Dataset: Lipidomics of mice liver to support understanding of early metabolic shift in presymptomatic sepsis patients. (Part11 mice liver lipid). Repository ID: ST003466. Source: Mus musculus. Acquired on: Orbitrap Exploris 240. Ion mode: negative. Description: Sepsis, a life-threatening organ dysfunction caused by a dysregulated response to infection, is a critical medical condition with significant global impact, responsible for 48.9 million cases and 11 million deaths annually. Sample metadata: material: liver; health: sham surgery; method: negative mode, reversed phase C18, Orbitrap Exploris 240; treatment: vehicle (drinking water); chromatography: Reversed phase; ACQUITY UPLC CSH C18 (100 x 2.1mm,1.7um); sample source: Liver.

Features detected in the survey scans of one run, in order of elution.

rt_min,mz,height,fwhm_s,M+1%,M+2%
6.15,914.134,1.0e5,5,-,-
6.15,791.523,7.5e4,5,-,-
6.16,991.188,3.1e5,8,-,-
6.16,876.575,3.0e5,6,53,-
6.16,921.106,1.4e5,8,78,-
6.16,1026.114,1.2e5,7,-,-
6.17,920.184,2.6e5,8,-,-
6.17,898.202,2.2e5,6,-,-
6.17,992.049,1.9e5,7,93,-
6.17,1007.093,1.4e5,8,-,-
6.17,321.904,1.3e5,7,-,-
6.17,638.834,1.3e5,13,-,-
6.19,994.047,3.2e5,9,-,-
6.19,980.077,2.9e5,6,95,65
6.19,979.077,2.4e5,7,-,-
6.19,997.047,1.6e5,7,53,-
6.19,1006.092,1.1e5,3,-,-
6.19,989.109,1.0e5,7,-,-
6.19,232.915,9.5e4,9,-,-
6.19,592.837,8.2e4,5,-,-
6.20,576.863,1.2e5,12,-,-
6.25,769.148,1.5e5,5,-,-
6.26,808.037,4.1e5,6,73,-
6.26,749.167,3.7e5,7,-,-
6.26,771.147,2.2e5,7,76,92
6.26,742.154,2.0e5,6,68,56
6.26,808.513,1.8e5,9,45,-
6.26,770.148,1.3e5,6,-,-
6.27,208.977,1.1e5,13,-,-
6.27,274.960,1.0e5,13,-,-
6.27,222.985,7.4e4,16,-,-
6.28,755.174,2.5e5,6,-,-
6.28,773.069,2.0e5,5,32,54
6.28,639.128,1.4e5,5,-,-
6.28,816.070,1.2e5,4,-,-
6.28,313.054,1.2e5,5,-,-
6.28,465.247,8.8e4,13,-,-
6.28,754.178,8.6e4,4,-,-
6.28,870.046,7.8e4,3,-,-
6.28,856.058,6.8e4,5,-,-
6.30,611.132,4.1e5,6,52,43
6.30,910.520,2.5e5,7,-,-
6.30,756.175,2.1e5,5,62,-
6.30,879.525,1.7e5,7,-,-
6.30,750.166,1.7e5,6,65,-
6.30,749.495,1.5e5,7,-,-
6.30,813.193,1.4e5,6,56,-
6.30,849.122,1.3e5,7,63,59
6.30,640.128,1.2e5,5,-,-
6.30,772.522,1.2e5,10,-,-
6.30,239.949,1.2e5,7,-,-
6.30,1160.481,1.2e5,9,-,-
6.30,1108.466,1.1e5,7,-,-
6.30,960.537,1.0e5,7,-,-
6.30,753.541,8.6e4,5,-,-
6.30,886.512,7.7e4,9,-,-
6.30,954.504,7.6e4,9,-,-
6.30,868.047,7.6e4,4,-,-
6.30,773.203,7.4e4,3,-,-
6.30,771.187,7.2e4,4,-,-
6.30,869.050,7.0e4,5,-,-
6.30,1223.451,7.0e4,9,-,-
6.31,203.087,3.8e5,7,-,-
6.31,946.493,2.1e5,7,40,36
6.31,1086.475,1.8e5,7,58,-
6.31,768.189,1.6e5,6,66,49
6.31,1154.463,1.6e5,9,81,-
6.31,201.071,1.4e5,8,-,-
6.31,203.074,1.3e5,7,-,-
6.31,819.532,1.2e5,7,-,-
6.31,1008.527,1.2e5,7,44,-
6.31,962.475,1.1e5,7,-,-
6.31,504.135,1.0e5,19,-,-
6.31,1056.523,9.4e4,7,-,-
6.31,512.167,9.3e4,13,-,-
6.31,257.955,9.0e4,12,-,-
6.31,1032.538,8.8e4,5,-,-
6.31,1046.495,7.9e4,9,81,-
6.31,843.150,7.8e4,6,-,-
6.31,535.289,7.6e4,12,-,-
6.31,974.493,7.4e4,7,-,-
6.31,303.939,7.3e4,17,-,-
6.32,884.518,2.9e5,8,-,-
6.32,893.156,2.6e5,5,81,67
6.32,1092.493,2.6e5,9,59,-
6.32,1030.523,1.9e5,8,61,-
6.32,978.508,1.6e5,7,74,-
6.32,988.535,1.2e5,7,-,-
6.32,1082.467,1.1e5,7,64,-
6.32,1007.148,1.1e5,5,74,94
6.32,968.488,1.1e5,5,61,-
6.32,1085.474,1.1e5,7,-,-
6.32,1040.479,9.9e4,7,83,-
6.32,1098.443,8.3e4,7,-,-
6.32,1070.495,6.9e4,5,-,-
6.33,812.544,3.5e5,7,55,22
6.33,878.522,3.3e5,8,-,-
6.33,727.107,3.3e5,5,-,-
6.33,748.491,3.2e5,7,-,-
6.33,728.108,2.5e5,5,-,-
6.33,843.549,2.5e5,7,52,-
6.33,771.518,2.3e5,11,-,-
6.33,933.125,2.0e5,8,74,63
6.33,271.007,1.9e5,11,-,-
6.33,952.505,1.4e5,9,45,-
6.33,1030.459,1.2e5,5,-,-
6.33,880.154,8.1e4,6,76,-
6.33,897.154,7.1e4,4,-,-
6.34,252.997,2.8e5,16,-,-
6.34,885.554,2.4e5,7,60,23
6.34,254.957,2.1e5,18,-,-
6.34,940.539,1.7e5,8,65,-
6.34,1014.480,1.6e5,9,58,-
6.34,502.137,1.5e5,20,-,-
6.34,306.937,1.5e5,16,-,-
6.34,931.149,1.1e5,6,90,-
6.34,853.132,1.0e5,7,77,98
6.34,880.528,9.9e4,7,-,-
6.34,1222.448,9.1e4,7,-,-
6.34,211.949,8.5e4,13,-,-
6.34,830.572,8.2e4,7,-,-
6.34,495.244,8.0e4,9,-,-
6.34,952.051,7.0e4,5,-,-
6.35,204.974,2.4e5,15,-,-
6.35,911.529,1.3e5,9,59,-
6.35,565.281,1.2e5,16,51,-
6.35,308.907,8.7e4,30,-,-
6.35,271.921,7.7e4,7,-,-
6.35,222.028,7.5e4,12,-,-
6.36,261.892,1.2e5,15,-,-
6.38,712.492,4.0e5,7,45,12
6.38,607.328,2.1e5,18,-,-
6.39,255.822,1.3e5,19,-,-
6.40,219.845,4.1e5,21,-,-
6.40,221.842,2.8e5,22,-,-
6.40,207.837,2.3e5,26,-,-
6.40,263.889,9.1e4,11,-,-
6.40,494.106,7.4e4,15,-,-
6.40,231.917,7.2e4,18,-,-
6.43,257.819,1.4e5,16,-,-
6.45,492.109,8.5e4,16,31,-
6.45,769.148,7.0e4,7,63,-
6.47,205.840,2.2e5,11,-,-
6.47,209.834,9.9e4,17,-,-
6.48,960.451,1.2e5,5,59,-
6.49,830.494,3.2e5,6,61,-
6.49,892.465,1.9e5,5,64,-
6.49,898.481,1.2e5,7,-,-
6.49,706.820,7.0e4,9,-,-
6.50,871.046,1.6e5,3,-,-
6.50,831.044,1.3e5,5,-,-
6.50,316.948,8.4e4,3,-,-
6.50,833.041,8.3e4,4,-,-
6.51,773.534,2.6e5,7,34,-
6.51,754.179,2.4e5,5,-,-
6.51,743.155,1.8e5,6,-,-
6.51,857.057,1.6e5,5,54,-
6.51,812.523,1.4e5,7,-,-
6.51,867.127,1.2e5,5,-,-
6.51,863.162,1.2e5,5,59,-
6.51,813.192,1.1e5,5,-,-
6.51,844.065,9.7e4,3,-,-
6.51,839.562,9.6e4,9,-,-
6.51,854.055,9.2e4,5,-,-
6.53,773.142,4.4e5,5,68,35
6.53,772.147,3.9e5,5,-,-
6.53,849.122,3.5e5,6,80,70
6.53,868.047,3.4e5,6,56,74
6.53,876.575,2.8e5,8,60,-
6.53,777.065,2.4e5,6,-,-
6.53,841.071,2.3e5,5,-,-
6.53,751.160,2.0e5,4,-,-
6.53,766.096,1.5e5,5,71,66
6.53,226.966,1.3e5,3,-,-
6.53,785.060,1.2e5,6,-,-
6.53,804.478,1.2e5,5,-,-
6.53,796.512,1.1e5,6,-,-
6.53,843.068,1.0e5,4,-,-
6.54,201.071,2.1e5,7,-,-
6.54,842.146,2.1e5,7,79,59
6.54,522.083,1.9e5,7,-,-
6.54,752.159,1.7e5,7,49,-
6.54,817.070,1.6e5,5,-,-
6.54,744.153,1.5e5,5,-,-
6.54,783.061,9.9e4,7,-,-
6.54,310.870,9.4e4,22,-,-
6.54,827.101,8.9e4,8,-,-
6.54,554.869,8.8e4,12,-,-
6.54,278.907,7.6e4,5,-,-
6.55,742.155,2.6e5,7,-,-
6.55,661.109,2.5e5,6,51,33
6.55,203.074,2.3e5,5,-,-
6.55,878.076,2.1e5,7,81,73
6.55,781.066,1.8e5,7,-,-
6.55,774.506,1.6e5,8,-,-
6.55,227.494,1.4e5,6,-,-
6.55,814.194,1.2e5,5,-,-
6.55,765.096,1.1e5,4,-,-
6.55,812.116,9.6e4,7,-,-
6.55,368.889,9.4e4,12,-,-
6.56,567.089,2.4e5,6,45,-
6.56,838.560,1.8e5,8,-,-
6.56,768.188,1.6e5,5,51,-
6.56,998.488,1.1e5,8,-,-
6.56,611.132,1.1e5,4,-,-
6.57,521.082,4.4e5,7,-,-
6.57,868.531,3.6e5,7,54,-
6.57,936.520,1.6e5,3,-,-
6.57,523.081,1.6e5,7,-,-
6.57,790.514,1.5e5,7,-,-
6.57,783.099,1.2e5,7,-,-
6.57,430.860,1.2e5,14,-,-
6.57,644.851,9.2e4,12,-,-
6.58,930.503,1.9e5,7,61,-
6.59,229.921,1.6e5,12,-,-
6.59,316.887,8.7e4,9,-,-
6.59,514.893,8.4e4,12,-,-
6.60,235.926,3.7e5,7,-,-
6.60,215.868,3.2e5,8,-,-
6.60,239.949,3.0e5,9,-,-
6.60,225.897,2.4e5,9,-,-
6.60,217.866,2.3e5,8,-,-
6.60,352.853,2.0e5,3,-,-
6.60,590.197,2.0e5,7,-,-
6.60,361.889,1.5e5,2,-,-
6.60,241.946,1.4e5,3,-,-
6.60,274.960,1.4e5,9,-,-
6.60,239.903,1.3e5,13,-,-
6.60,566.246,1.2e5,3,-,-
6.60,307.937,1.1e5,3,-,-
6.60,231.918,1.1e5,6,-,-
6.60,209.834,8.2e4,6,-,-
6.61,788.546,4.4e5,10,49,-
6.61,310.931,3.3e5,20,-,-
6.61,638.834,1.4e5,16,-,-
6.61,544.194,1.4e5,7,-,-
6.61,456.862,9.3e4,6,-,-
6.61,378.858,8.9e4,7,-,-
6.61,296.882,8.5e4,5,-,-
6.61,356.923,8.3e4,6,-,-
6.61,252.927,8.0e4,5,-,-
6.62,590.333,4.4e5,7,-,-
6.62,600.225,3.6e5,6,43,55
6.62,597.304,3.5e5,9,34,10
6.62,378.918,2.7e5,7,-,-
6.62,248.960,2.2e5,10,-,-
6.62,563.334,2.1e5,7,37,28
6.62,931.678,1.9e5,6,56,25
6.62,592.194,1.7e5,7,-,-
6.62,297.153,1.5e5,13,-,-
6.62,226.966,1.4e5,7,-,-
6.62,560.212,1.2e5,7,-,-
6.62,610.254,1.2e5,7,48,35
6.62,486.279,1.2e5,4,-,-
6.62,446.906,1.1e5,14,-,-
6.62,485.273,1.1e5,5,-,-
6.62,519.327,1.0e5,6,41,-
6.62,531.350,9.8e4,5,-,-
6.62,446.845,7.7e4,6,-,-
6.62,424.911,7.7e4,5,-,-
6.62,366.910,7.7e4,10,-,-
6.62,573.189,7.7e4,4,-,-
6.62,561.374,7.3e4,6,-,-
6.62,706.821,7.3e4,5,-,-
6.62,644.789,7.0e4,3,-,-
6.63,421.226,2.6e5,7,25,-
6.63,570.846,2.1e5,17,-,-
6.63,508.876,2.1e5,17,-,-
6.63,545.346,1.5e5,6,36,-
6.63,248.849,1.5e5,6,-,-
6.63,576.863,1.5e5,8,-,-
6.63,514.275,1.3e5,5,38,-
6.63,246.852,1.1e5,5,-,-
6.63,530.271,1.1e5,4,42,-
6.63,250.847,8.6e4,5,-,-
6.63,605.381,7.7e4,7,41,-
6.63,529.237,6.9e4,4,-,-
6.63,214.783,6.8e4,3,-,-
6.64,887.670,2.2e5,5,55,-
6.64,343.994,1.7e5,12,-,-
6.64,815.531,1.2e5,3,66,-
6.64,531.238,9.7e4,5,-,-
6.64,599.228,8.3e4,5,-,-
6.64,544.350,8.1e4,4,-,-
6.64,322.887,7.2e4,7,-,-
6.64,545.233,7.1e4,5,-,-
6.66,593.335,1.4e5,7,-,-
6.67,246.965,9.4e4,7,-,-
6.67,365.884,6.9e4,7,-,-
6.69,815.556,2.1e5,7,55,-
6.69,229.874,1.5e5,10,-,-
6.69,512.166,1.1e5,9,-,-
6.69,877.124,7.6e4,3,-,-
6.69,1247.452,6.9e4,3,-,-
6.70,1132.466,9.9e4,5,62,-
6.70,1184.481,8.8e4,3,-,-
6.70,257.955,7.3e4,9,-,-
6.70,1040.479,7.2e4,5,-,-
6.71,1178.462,1.9e5,6,68,36
6.71,1109.474,1.3e5,4,-,-
6.71,877.523,1.1e5,7,72,-
6.71,522.195,1.0e5,12,-,-
6.71,910.514,1.0e5,3,-,-
6.71,1039.489,8.8e4,9,-,-
6.71,992.487,8.0e4,5,99,-
6.71,1118.497,7.4e4,3,-,-
6.72,1111.480,1.9e5,12,-,-
6.72,1050.511,1.9e5,14,-,-
6.72,313.079,1.8e5,10,-,-
6.72,492.362,1.5e5,11,-,-
6.72,1033.531,9.9e4,14,-,-
6.73,988.543,1.7e5,13,-,-
6.73,996.493,1.5e5,12,-,-
6.74,939.161,3.4e5,6,95,86
6.74,727.107,3.2e5,6,-,-
6.74,877.214,2.0e5,8,73,89
6.74,791.541,1.8e5,8,-,-
6.74,203.074,1.8e5,9,-,-
6.74,1041.485,1.7e5,13,-,-
6.74,201.071,1.6e5,10,-,-
6.74,1056.539,1.6e5,12,-,-
6.74,863.538,1.4e5,11,-,-
6.74,985.541,1.3e5,11,-,-
6.74,1065.490,1.1e5,22,-,-
6.75,728.109,2.9e5,5,66,-
6.75,868.553,2.8e5,12,-,-
6.75,998.492,2.0e5,12,-,-
6.75,608.330,1.4e5,26,-,-
6.75,417.207,1.0e5,10,-,-
6.77,203.087,4.3e5,8,-,-
6.77,535.289,8.0e4,25,-,-
6.77,868.466,7.6e4,5,-,-
6.78,491.359,3.5e5,15,-,-
6.78,377.273,1.8e5,14,-,-
6.78,227.496,9.2e4,8,-,-
6.78,212.894,9.1e4,8,-,-
6.78,995.492,8.0e4,13,-,-
6.78,507.293,7.6e4,5,-,-
6.79,964.540,4.5e5,12,-,-
6.79,966.543,1.6e5,12,47,-
6.79,449.312,9.9e4,12,-,-
6.79,1004.486,9.8e4,6,-,-
6.79,344.135,7.5e4,15,-,-
6.80,494.245,4.5e5,26,24,-
6.80,971.497,1.6e5,14,-,-
6.80,212.644,1.6e5,8,-,-
6.80,898.153,8.4e4,7,-,-
6.81,867.550,4.6e5,22,-,-
6.81,607.328,3.0e5,25,-,-
6.81,790.536,2.5e5,6,-,-
6.81,1037.493,1.6e5,12,-,-
6.81,807.103,7.8e4,4,-,-
6.81,801.126,7.6e4,7,-,-
6.82,803.105,3.2e5,9,66,65
6.82,965.543,2.6e5,12,-,-
6.82,984.539,2.5e5,12,-,-
6.82,203.082,1.6e5,10,-,-
6.82,1042.490,1.1e5,12,-,-
6.82,1081.530,7.0e4,10,-,-
6.83,465.247,1.6e5,25,-,-
6.83,910.514,1.4e5,7,68,-
6.83,983.527,1.3e5,12,-,-
6.83,999.496,1.2e5,10,93,-
6.83,972.492,1.2e5,14,-,-
6.83,300.013,1.0e5,13,-,-
6.83,806.494,9.4e4,10,68,-
6.83,1070.496,7.5e4,10,-,-
6.84,970.492,3.1e5,14,-,-
6.84,1064.480,1.6e5,14,-,-
6.84,936.533,1.5e5,22,-,-
6.84,1066.483,1.3e5,15,-,-
6.84,997.500,1.2e5,12,-,-
6.84,445.238,1.1e5,10,-,-
6.84,1094.499,9.0e4,12,-,-
6.84,297.047,7.6e4,6,-,-
6.85,814.560,3.1e5,11,-,-
6.85,1055.535,2.3e5,13,-,-
6.85,1032.529,1.8e5,13,-,-
6.85,976.505,1.6e5,15,-,-
6.85,1109.477,1.5e5,5,-,-
6.85,806.103,1.4e5,9,-,-
6.85,992.487,1.0e5,13,81,-
6.85,318.023,8.3e4,22,-,-
6.85,1112.482,7.7e4,14,-,-
6.85,1168.436,6.9e4,7,-,-
6.86,1002.508,2.1e5,16,78,-
6.86,909.518,1.6e5,5,-,-
6.86,750.530,1.5e5,8,-,-
6.86,1179.466,1.4e5,7,47,-
6.86,1054.458,1.2e5,16,-,-
6.86,1184.484,8.9e4,7,65,-
6.86,1132.473,8.4e4,15,98,-
6.87,1116.493,3.2e5,10,61,23
6.87,1110.475,2.9e5,14,-,-
6.87,1038.482,2.0e5,14,61,-
6.87,1054.523,1.7e5,15,-,-
6.89,1007.148,1.1e5,6,79,71
6.89,947.178,9.5e4,6,-,-
6.89,1106.469,8.9e4,9,-,-
6.91,341.049,4.4e5,21,12,-
